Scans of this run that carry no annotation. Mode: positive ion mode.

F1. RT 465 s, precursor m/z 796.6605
pic 184.073 intensité 0.39;
pic 250.253 intensité 0.11;
pic 262.252 intensité 0.04;
pic 264.268 intensité 0.05;
pic 580.539 intensité 0.08;
pic 598.593 intensité 0.09;
pic 616.602 intensité 0.31;
pic 634.614 intensité 0.05;
pic 655.563 intensité 0.05;
pic 663.452 intensité 0.04;
pic 721.506 intensité 1.00;
pic 721.589 intensité 0.03;
pic 737.550 intensité 0.08;
pic 778.656 intensité 0.65

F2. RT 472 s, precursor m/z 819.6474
pic 184.073 intensité 0.84;
pic 761.585 intensité 0.06;
pic 769.655 intensité 0.06;
pic 787.665 intensité 1.00;
pic 819.638 intensité 0.19

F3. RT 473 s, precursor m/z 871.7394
pic 184.072 intensité 0.21;
pic 787.602 intensité 0.06;
pic 787.667 intensité 0.21;
pic 813.620 intensité 0.03;
pic 813.683 intensité 1.00;
pic 845.627 intensité 0.05;
pic 845.717 intensité 0.04;
pic 871.736 intensité 0.15

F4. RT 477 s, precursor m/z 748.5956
pic 184.072 intensité 0.19;
pic 337.272 intensité 0.02;
pic 339.290 intensité 0.03;
pic 607.563 intensité 0.57;
pic 627.531 intensité 0.07;
pic 645.542 intensité 0.05;
pic 662.570 intensité 0.06;
pic 748.606 intensité 1.00

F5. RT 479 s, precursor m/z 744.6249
pic 184.072 intensité 0.29;
pic 313.273 intensité 0.07;
pic 551.503 intensité 0.15;
pic 586.419 intensité 0.02;
pic 586.448 intensité 0.01;
pic 586.497 intensité 0.01;
pic 586.535 intensité 0.03;
pic 586.594 intensité 0.01;
pic 603.547 intensité 0.04;
pic 744.625 intensité 1.00

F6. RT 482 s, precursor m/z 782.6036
pic 184.073 intensité 0.09;
pic 313.273 intensité 0.06;
pic 339.290 intensité 0.06;
pic 577.519 intensité 0.13;
pic 612.557 intensité 0.04;
pic 641.587 intensité 0.42;
pic 782.593 intensité 1.00

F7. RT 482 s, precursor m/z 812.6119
pic 184.073 intensité 0.25;
pic 629.543 intensité 0.02;
pic 641.586 intensité 0.02;
pic 753.542 intensité 0.04;
pic 782.585 intensité 0.05;
pic 794.678 intensité 0.03;
pic 800.652 intensité 0.67;
pic 812.616 intensité 1.00

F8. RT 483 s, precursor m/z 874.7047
pic 184.072 intensité 0.20;
pic 816.644 intensité 0.37;
pic 824.655 intensité 0.09;
pic 850.666 intensité 0.29;
pic 866.661 intensité 1.00

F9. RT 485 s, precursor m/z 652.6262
pic 265.251 intensité 0.04;
pic 339.290 intensité 1.00;
pic 602.588 intensité 0.03;
pic 603.535 intensité 0.89;
pic 621.547 intensité 0.07;
pic 638.571 intensité 0.26;
pic 652.627 intensité 0.03

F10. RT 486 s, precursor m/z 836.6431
pic 184.074 intensité 0.31;
pic 617.586 intensité 0.08;
pic 619.590 intensité 0.05;
pic 653.604 intensité 0.06;
pic 758.572 intensité 0.25;
pic 760.586 intensité 1.00;
pic 777.597 intensité 0.13

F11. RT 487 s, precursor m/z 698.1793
pic 579.533 intensité 0.47;
pic 643.526 intensité 1.00;
pic 656.169 intensité 0.14;
pic 694.537 intensité 0.11;
pic 698.180 intensité 0.06

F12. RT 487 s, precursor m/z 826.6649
pic 184.073 intensité 0.20;
pic 387.288 intensité 0.10;
pic 420.324 intensité 0.05;
pic 665.584 intensité 0.04;
pic 786.598 intensité 0.28;
pic 806.588 intensité 0.74;
pic 826.664 intensité 1.00

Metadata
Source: Mus musculus
Study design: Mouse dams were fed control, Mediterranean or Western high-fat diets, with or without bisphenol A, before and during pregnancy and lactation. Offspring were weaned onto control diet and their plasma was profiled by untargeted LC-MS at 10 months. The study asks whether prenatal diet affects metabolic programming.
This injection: time: 10 months; material: plasma; treatment: maternal Western high-fat diet, no BPA
Project: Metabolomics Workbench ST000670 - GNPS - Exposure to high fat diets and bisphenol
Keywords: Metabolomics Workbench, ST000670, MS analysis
